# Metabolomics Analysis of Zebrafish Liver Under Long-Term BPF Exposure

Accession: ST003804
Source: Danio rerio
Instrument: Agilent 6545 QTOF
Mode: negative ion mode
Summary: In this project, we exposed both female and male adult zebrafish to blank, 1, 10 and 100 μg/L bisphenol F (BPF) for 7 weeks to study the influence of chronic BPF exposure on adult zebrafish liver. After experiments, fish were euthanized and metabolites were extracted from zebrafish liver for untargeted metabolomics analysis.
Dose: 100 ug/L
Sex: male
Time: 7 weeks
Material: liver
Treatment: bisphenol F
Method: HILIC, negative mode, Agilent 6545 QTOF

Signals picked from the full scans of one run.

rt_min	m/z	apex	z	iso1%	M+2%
0.46	119.0	1.3e4	-	-	-
0.64	95.0	1.1e4	-	-	-
0.65	101.0	4.4e2	-	-	-
0.67	336.9	7.9e2	-	-	-
0.67	101.1	5.5e2	-	-	-
0.67	87.0	5.3e2	-	-	-
0.67	143.1	4.7e2	-	-	-
0.70	104.0	6.5e2	-	-	-
0.70	136.0	4.0e2	-	-	-
0.72	208.9	5.6e2	-	-	-
0.72	171.0	5.0e2	-	-	-
0.74	116.9	1.5e3	-	-	-
0.74	250.0	1.0e3	-	-	-
0.74	83.0	7.5e2	-	-	-
0.74	77.0	6.9e2	-	-	-
0.77	173.0	1.5e3	-	-	-
0.79	84.0	7.0e2	-	-	-
0.79	272.9	6.6e2	-	-	-
0.79	258.9	4.8e2	-	-	-
0.79	136.0	4.3e2	-	-	-
0.80	169.1	6.9e2	-	-	-
0.85	249.0	5.9e4	-	-	-
0.89	865.5	1.6e5	1	45	13
0.89	509.3	7.0e4	1	22	4
0.89	489.3	2.1e3	1	34	-
0.89	507.3	9.7e2	-	-	-
0.89	525.3	5.9e2	-	-	-
0.89	465.3	5.9e2	-	-	-
0.89	495.3	4.5e2	-	-	-
0.90	325.2	1.2e4	1	17	4
0.90	339.2	7.1e3	1	19	-
0.90	265.2	3.0e3	1	16	-
0.90	484.3	2.9e3	1	27	-
0.90	473.3	2.2e3	1	36	-
0.90	747.5	1.5e3	-	-	-
0.90	773.5	1.3e3	1	46	-
0.90	337.2	1.1e3	-	-	-
0.90	590.4	6.8e2	-	-	-
0.90	775.6	6.1e2	-	-	-
0.92	311.2	1.4e4	1	15	4
0.92	297.2	4.2e3	1	17	-
0.92	793.6	1.4e3	1	58	-
0.92	434.2	1.1e3	-	-	-
0.92	330.2	1.1e3	-	-	-
0.92	777.6	8.8e2	1	58	-
0.92	315.1	8.0e2	-	-	-
0.92	591.4	8.0e2	-	-	-
0.92	719.5	7.5e2	1	49	-
0.92	388.2	5.9e2	-	-	-
0.92	386.2	5.7e2	-	-	-
0.92	765.6	5.7e2	-	-	-
0.92	143.1	5.5e2	-	-	-
0.92	93.0	4.7e2	-	-	-
0.92	771.6	4.1e2	-	-	-
0.94	327.2	1.0e5	1	18	-
0.94	283.3	5.5e4	1	14	-
0.94	281.3	3.9e4	1	14	-
0.94	605.4	1.4e4	1	28	6
0.94	362.2	3.5e3	1	18	-
0.94	229.1	2.9e3	-	-	-
0.94	309.3	2.5e3	1	27	24
0.94	253.2	1.5e3	1	28	-
0.94	524.3	9.5e2	-	-	-
0.94	269.2	9.2e2	-	-	-
0.94	337.3	8.7e2	-	-	-
0.94	499.3	8.6e2	-	-	-
0.94	370.0	7.8e2	-	-	-
0.94	408.2	7.1e2	-	-	-
0.94	848.5	6.0e2	1	60	-
0.94	749.6	5.6e2	-	-	-
0.94	332.2	4.9e2	-	-	-
0.94	360.2	4.4e2	-	-	-
0.95	883.5	5.2e4	1	38	-
0.95	885.6	4.0e4	1	33	7
0.95	279.2	3.8e4	1	14	-
0.95	834.5	2.8e4	1	39	15
0.95	806.5	2.4e4	1	37	16
0.95	301.2	1.7e4	1	16	-
0.95	881.5	1.3e4	1	37	-
0.95	303.2	5.3e3	1	19	10
0.95	454.2	5.2e3	1	21	-
0.95	857.5	4.2e3	1	47	18
0.95	855.5	3.2e3	1	47	-
0.95	909.6	2.6e3	1	52	-
0.95	832.5	1.9e3	1	58	-
0.95	911.6	1.7e3	-	-	-
0.95	907.5	1.4e3	1	48	-
0.95	820.5	1.2e3	-	-	-
0.95	879.5	1.0e3	1	61	-
0.95	860.5	9.9e2	1	70	-
0.95	349.3	9.2e2	-	-	-
0.95	307.3	8.5e2	-	-	-
0.95	862.6	7.9e2	1	47	-
0.95	905.5	6.3e2	-	-	-
0.95	331.3	5.8e2	-	-	-
0.95	897.6	4.8e2	-	-	-
0.95	782.5	4.6e2	-	-	-
0.95	447.1	4.2e2	-	-	-
0.95	321.2	4.0e2	-	-	-
0.95	899.6	4.0e2	-	-	-
0.97	255.2	1.3e5	1	12	1
0.97	277.2	1.6e3	1	22	-
0.97	378.2	1.5e3	-	-	-
0.97	555.3	1.1e3	-	-	-
0.97	241.2	1.1e3	-	-	-
0.97	621.4	7.4e2	-	-	-
0.97	297.2	5.4e2	-	-	-
0.97	271.2	4.9e2	-	-	-
0.97	440.2	4.7e2	-	-	-
0.97	275.2	4.6e2	-	-	-
0.99	293.2	9.2e4	1	11	1
0.99	654.3	9.6e3	1	22	-
0.99	355.1	3.2e3	1	21	-
0.99	227.2	2.7e3	1	16	-
0.99	513.3	1.5e3	1	32	-
0.99	199.2	1.2e3	-	-	-
0.99	269.1	1.1e3	-	-	-
0.99	266.6	1.0e3	-	-	-
0.99	236.1	9.9e2	-	-	-
0.99	299.3	6.7e2	-	-	-
0.99	221.2	5.8e2	-	-	-
0.99	344.2	4.1e2	-	-	-
1.00	515.3	8.9e4	1	20	4
1.00	312.3	2.9e3	1	20	-
1.00	626.3	1.8e3	1	22	-
1.00	328.3	9.7e2	-	-	-
1.00	267.2	7.3e2	-	-	-
1.00	125.9	5.3e2	-	-	-
1.00	434.3	5.1e2	-	-	-
1.00	282.3	5.1e2	-	-	-
1.02	429.4	3.2e4	1	24	3
1.02	790.5	1.1e4	1	40	14
1.02	697.3	4.6e3	1	32	-
1.02	746.5	2.6e3	-	-	-
1.02	346.1	1.6e3	-	-	-
1.02	501.3	9.0e2	-	-	-
1.02	285.2	8.0e2	-	-	-
1.02	445.4	6.8e2	-	-	-
1.02	115.1	6.5e2	-	-	-
1.02	772.5	5.8e2	-	-	-
1.02	536.5	5.7e2	-	-	-
1.02	760.5	5.7e2	-	-	-
1.02	545.3	5.6e2	-	-	-
1.02	527.3	4.4e2	-	-	-
1.04	762.5	4.9e4	1	36	17
1.04	788.5	5.5e3	1	38	-
1.04	786.5	5.0e3	1	43	-
1.04	736.5	4.3e3	1	41	-
1.04	738.5	1.8e3	1	44	-
1.04	816.5	1.2e3	1	49	-
1.04	776.5	1.0e3	-	-	-
1.04	748.5	7.6e2	-	-	-
1.04	822.5	6.4e2	-	-	-
1.04	205.2	4.7e2	-	-	-
1.05	239.1	1.4e3	-	-	-
1.05	248.1	1.1e3	-	-	-
1.05	545.3	8.3e2	-	-	-
1.05	245.0	5.8e2	-	-	-
1.05	101.1	4.8e2	-	-	-
1.05	336.2	4.8e2	-	-	-
1.07	892.6	1.5e4	1	41	-
1.07	157.1	1.2e4	1	9	-
1.07	890.5	8.4e3	1	43	-
1.07	894.6	6.2e3	1	36	13
1.07	171.1	4.5e3	-	-	-
1.07	938.5	2.7e3	1	59	-
1.07	960.6	2.0e3	1	57	-
1.07	882.6	1.5e3	1	41	-
1.07	876.6	1.2e3	1	43	-
1.07	878.6	9.8e2	1	46	-
1.07	920.6	8.5e2	1	55	-
1.07	914.5	7.7e2	1	50	-
1.07	934.6	6.9e2	1	48	-
1.07	836.6	5.6e2	-	-	-
1.07	932.6	5.5e2	1	59	-
1.09	866.6	2.1e5	1	42	12
1.09	820.6	2.8e4	1	34	6
1.09	840.5	2.6e4	1	36	27
1.09	818.5	1.6e4	1	38	-
1.09	850.6	1.3e4	1	44	-
1.09	852.6	6.2e3	1	37	13
1.09	844.6	3.2e3	1	43	-
1.09	880.6	3.0e3	1	47	-
1.09	864.5	2.5e3	1	56	-
1.09	143.1	2.1e3	-	-	-
1.09	824.5	2.0e3	1	41	-
1.09	846.6	2.0e3	1	39	-
1.09	804.6	1.9e3	1	46	23
1.09	912.5	1.5e3	1	62	26
1.09	802.6	1.2e3	1	55	-
1.09	848.6	9.6e2	-	-	-
1.09	826.6	8.8e2	1	44	-
1.09	364.2	7.5e2	-	-	-
1.09	260.1	6.6e2	-	-	-
1.09	874.6	6.6e2	1	65	-
1.09	834.6	5.6e2	-	-	-
1.09	828.6	5.2e2	-	-	-
1.12	531.3	8.7e5	1	27	6
1.12	529.3	5.6e3	1	23	-
1.12	165.0	1.7e3	-	-	-
